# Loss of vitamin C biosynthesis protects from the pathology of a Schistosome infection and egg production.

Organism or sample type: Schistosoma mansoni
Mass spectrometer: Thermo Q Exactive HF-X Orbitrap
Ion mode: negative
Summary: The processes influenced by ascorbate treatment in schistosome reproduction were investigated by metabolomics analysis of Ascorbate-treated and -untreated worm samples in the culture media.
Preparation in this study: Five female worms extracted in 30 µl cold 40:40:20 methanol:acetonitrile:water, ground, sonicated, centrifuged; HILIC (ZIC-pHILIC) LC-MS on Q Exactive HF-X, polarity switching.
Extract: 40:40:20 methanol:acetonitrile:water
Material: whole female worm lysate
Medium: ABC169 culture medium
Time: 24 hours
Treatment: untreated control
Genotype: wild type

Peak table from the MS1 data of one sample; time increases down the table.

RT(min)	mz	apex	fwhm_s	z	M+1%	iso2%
12.25	194.857	1.4e5	10	-	-	-
12.25	118.933	1.3e5	23	-	-	-
12.27	255.237	4.0e5	16	1	17	-
12.27	130.051	2.2e5	209	-	-	-
12.27	119.037	1.9e5	11	-	-	-
12.29	256.236	2.8e6	192	-	-	-
12.29	196.910	3.1e5	23	-	-	-
12.29	274.880	1.8e5	24	-	-	-
12.29	255.159	1.2e5	24	-	-	-
12.31	114.056	2.9e6	18	-	-	-
12.31	137.035	1.1e5	21	-	-	-
12.33	165.059	3.9e5	18	-	-	-
12.33	255.308	1.5e5	19	-	-	-
12.35	88.040	3.2e6	8	-	-	-
12.35	179.014	2.9e6	26	-	-	-
12.35	173.104	1.6e6	5	-	-	-
12.37	101.061	1.8e6	25	-	-	-
12.37	121.039	1.3e5	19	-	-	-
12.39	119.011	1.7e5	77	-	-	-
12.41	78.959	2.4e5	55	-	-	-
12.43	89.026	2.9e5	6	-	-	-
12.46	94.994	2.4e5	7	-	-	-
12.46	225.389	1.1e5	49	-	-	-
12.48	341.192	3.1e5	21	1	21	-
12.52	179.014	3.2e6	7	-	-	-
12.52	146.025	1.2e5	128	-	-	-
12.54	154.947	4.4e5	167	-	-	-
12.54	112.937	2.8e5	9	-	-	-
12.54	174.955	1.4e5	108	-	-	-
12.54	309.171	1.3e5	161	-	-	-
12.54	114.936	1.3e5	49	-	-	-
12.56	166.023	2.4e6	8	-	-	-
12.56	156.078	2.9e5	17	-	-	-
12.56	174.101	2.0e5	23	-	-	-
12.56	155.066	1.5e5	29	-	-	-
12.56	293.064	1.3e5	25	-	-	-
12.58	131.083	3.2e6	17	1	7	-
12.58	224.166	2.2e5	83	-	-	-
12.58	485.026	1.5e5	22	-	-	-
12.58	385.172	1.4e5	10	-	-	-
12.58	337.111	1.3e5	22	-	-	-
12.58	209.081	1.2e5	22	-	-	-
12.60	369.198	9.3e5	15	1	12	-
12.60	231.063	3.3e5	24	-	-	-
12.60	94.993	2.9e5	21	-	-	-
12.60	178.060	1.9e5	21	-	-	-
12.60	255.225	1.2e5	30	-	-	-
12.60	126.056	1.1e5	54	-	-	-
12.62	114.056	2.6e6	15	-	-	-
12.62	271.082	2.3e5	23	-	-	-
12.62	195.086	2.0e5	28	-	-	-
12.62	233.060	1.5e5	16	-	-	-
12.63	172.958	2.0e6	172	-	-	-
12.63	156.991	1.6e6	6	-	-	-
12.63	255.108	1.1e6	29	-	-	-
12.63	89.026	2.4e5	5	-	-	-
12.63	119.060	1.5e5	19	-	-	-
12.63	277.090	1.4e5	28	-	-	-
12.65	88.040	2.6e6	18	-	-	-
12.67	166.023	2.8e6	10	-	-	-
12.67	194.910	1.8e5	48	-	-	-
12.67	235.954	1.4e5	69	-	-	-
12.69	94.981	1.9e6	7	-	-	-
12.69	165.015	2.6e5	17	-	-	-
12.71	221.025	2.8e6	82	-	-	-
12.71	173.957	2.0e5	135	-	-	-
12.71	111.009	1.8e5	114	-	-	-
12.71	285.271	1.6e5	143	-	-	-
12.71	255.227	1.5e5	11	-	-	-
12.73	180.018	1.5e5	70	-	-	-
12.75	156.991	1.6e6	7	-	-	-
12.75	165.015	2.9e5	22	-	-	-
12.77	165.059	4.3e5	28	-	-	-
12.77	164.979	3.1e5	6	-	-	-
12.77	121.054	1.3e5	30	-	-	-
12.79	101.024	1.2e6	15	-	-	-
12.79	155.004	3.3e5	102	-	-	-
12.81	88.040	2.6e6	13	-	-	-
12.83	114.056	2.3e6	6	-	-	-
12.83	232.979	2.7e5	135	-	-	-
12.85	119.011	1.5e5	15	-	-	-
12.86	101.061	1.7e6	18	-	-	-
12.86	131.071	1.1e5	48	-	-	-
12.94	119.060	1.4e5	9	-	-	-
12.96	145.098	2.1e6	31	-	-	-
12.96	101.024	1.3e6	12	-	-	-
12.96	165.023	2.6e5	66	-	-	-
12.98	156.991	1.7e6	15	-	-	-
13.00	221.025	3.1e6	9	-	-	-
13.00	165.015	2.3e5	15	-	-	-
13.02	164.981	3.6e5	15	-	-	-
13.02	255.159	1.1e5	16	-	-	-
13.04	114.056	2.2e6	22	-	-	-
13.04	255.309	1.4e5	18	-	-	-
13.06	165.059	3.5e5	14	-	-	-
13.06	165.015	2.3e5	3	-	-	-
13.08	88.040	2.4e6	14	-	-	-
13.08	94.981	2.2e6	14	-	-	-
13.08	210.932	3.4e5	115	-	-	-
13.09	166.023	3.2e6	9	-	-	-
13.09	286.912	1.6e5	16	-	-	-
13.11	156.991	1.7e6	10	-	-	-
13.11	137.003	1.3e6	10	-	-	-
13.11	94.993	2.7e5	29	-	-	-
13.13	221.025	3.0e6	12	-	-	-
13.13	154.063	8.5e5	6	-	-	-
13.15	164.980	4.3e5	23	-	-	-
13.15	232.937	1.1e5	97	-	-	-
13.19	119.060	1.2e5	14	-	-	-
13.23	137.004	1.3e6	3	-	-	-
13.25	128.035	2.5e6	12	-	-	-
13.25	94.993	3.3e5	10	-	-	-
13.25	165.023	2.7e5	12	-	-	-
13.27	101.061	1.7e6	20	-	-	-
13.27	232.925	2.4e5	128	-	-	-
13.29	165.015	2.6e5	21	-	-	-
13.29	156.998	2.2e5	118	-	-	-
13.29	220.945	1.3e5	95	-	-	-
13.31	246.981	1.4e5	98	-	-	-
13.33	94.981	2.1e6	8	-	-	-
13.33	174.829	1.2e5	27	-	-	-
13.36	255.228	2.4e5	8	-	-	-
13.36	255.157	1.4e5	40	-	-	-
13.38	88.040	2.3e6	16	1	3	-
13.38	122.025	2.4e5	351	-	-	-
13.40	116.929	2.7e6	18	-	-	-
13.40	94.994	2.6e5	7	-	-	-
13.40	255.225	1.3e5	16	-	-	-
13.42	165.059	3.9e5	6	-	-	-
13.48	137.004	1.5e6	17	-	-	-
13.48	165.015	3.8e5	12	-	-	-
13.50	119.011	1.6e5	37	-	-	-
13.52	94.981	2.0e6	8	-	-	-
13.52	156.991	1.9e6	25	-	-	-
13.52	101.061	1.6e6	16	-	-	-
13.52	94.994	3.6e5	5	-	-	-
13.54	88.040	2.1e6	9	-	-	-
13.54	99.006	8.9e5	167	-	-	-
13.54	270.102	6.8e5	410	-	-	-
13.54	166.054	6.7e5	126	-	-	-
13.54	165.023	3.2e5	32	-	-	-
13.54	264.945	1.7e5	14	-	-	-
13.54	255.157	1.5e5	20	-	-	-
13.56	137.004	1.5e6	5	1	3	-
13.56	208.935	8.9e5	115	-	-	-
13.58	156.991	1.8e6	5	-	-	-
13.58	191.020	1.1e6	82	-	-	-
13.58	168.836	3.5e5	52	-	-	-
13.58	94.993	3.3e5	6	-	-	-
13.58	172.830	2.7e5	65	-	-	-
13.58	352.925	1.1e5	106	-	-	-
13.58	125.900	1.1e5	28	-	-	-
13.60	142.996	1.5e5	115	-	-	-
13.61	116.928	2.4e6	56	-	-	-
13.61	165.060	3.3e5	14	-	-	-
13.61	94.994	3.3e5	6	-	-	-
13.61	121.005	1.3e5	9	-	-	-
13.61	139.007	1.1e5	66	-	-	-
13.63	114.056	1.9e6	10	-	-	-
13.63	255.225	1.1e5	21	-	-	-
13.65	179.056	2.3e6	8	-	-	-
13.67	116.972	2.1e5	104	-	-	-
13.69	262.955	1.5e5	109	-	-	-
13.71	94.994	3.1e5	7	-	-	-
13.71	330.921	1.7e5	86	-	-	-
13.73	310.915	1.7e5	97	-	-	-
13.73	255.241	1.1e5	51	-	-	-
13.75	94.981	2.0e6	7	-	-	-
13.75	164.980	3.9e5	13	-	-	-
13.77	156.991	1.7e6	15	-	-	-
13.77	165.015	3.4e5	10	-	-	-
13.79	238.892	5.9e5	13	-	-	-
13.83	165.016	2.4e5	13	-	-	-
13.85	137.003	1.5e6	8	-	-	-
13.85	101.024	1.2e6	22	-	-	-
13.85	165.058	3.5e5	10	-	-	-
13.87	164.981	2.7e5	5	-	-	-
13.88	370.881	1.8e5	92	-	-	-
13.88	255.308	1.5e5	16	-	-	-
13.90	388.892	2.3e5	127	1	26	-
13.90	329.925	1.4e5	77	-	-	-
13.90	255.226	1.3e5	27	-	-	-
13.90	283.255	1.3e5	17	-	-	-
13.92	114.056	2.1e6	20	-	-	-
13.92	406.902	1.0e6	120	-	-	-
13.92	94.994	3.0e5	5	-	-	-
13.92	154.960	2.5e5	107	-	-	-
13.94	88.040	2.0e6	10	-	-	-
13.94	164.979	3.4e5	19	-	-	-
13.94	408.899	1.6e5	57	-	-	-
13.98	166.023	2.7e6	7	-	-	-
13.98	214.981	5.8e5	131	-	-	-
14.00	137.003	1.5e6	6	-	-	-
14.04	156.991	1.7e6	6	-	-	-
14.06	101.061	1.6e6	16	-	-	-
14.12	88.040	2.0e6	5	-	-	-
14.12	164.981	4.0e5	14	-	-	-
14.12	292.958	3.2e5	115	-	-	-
14.12	158.989	1.7e5	209	-	-	-
14.12	299.002	1.6e5	103	-	-	-
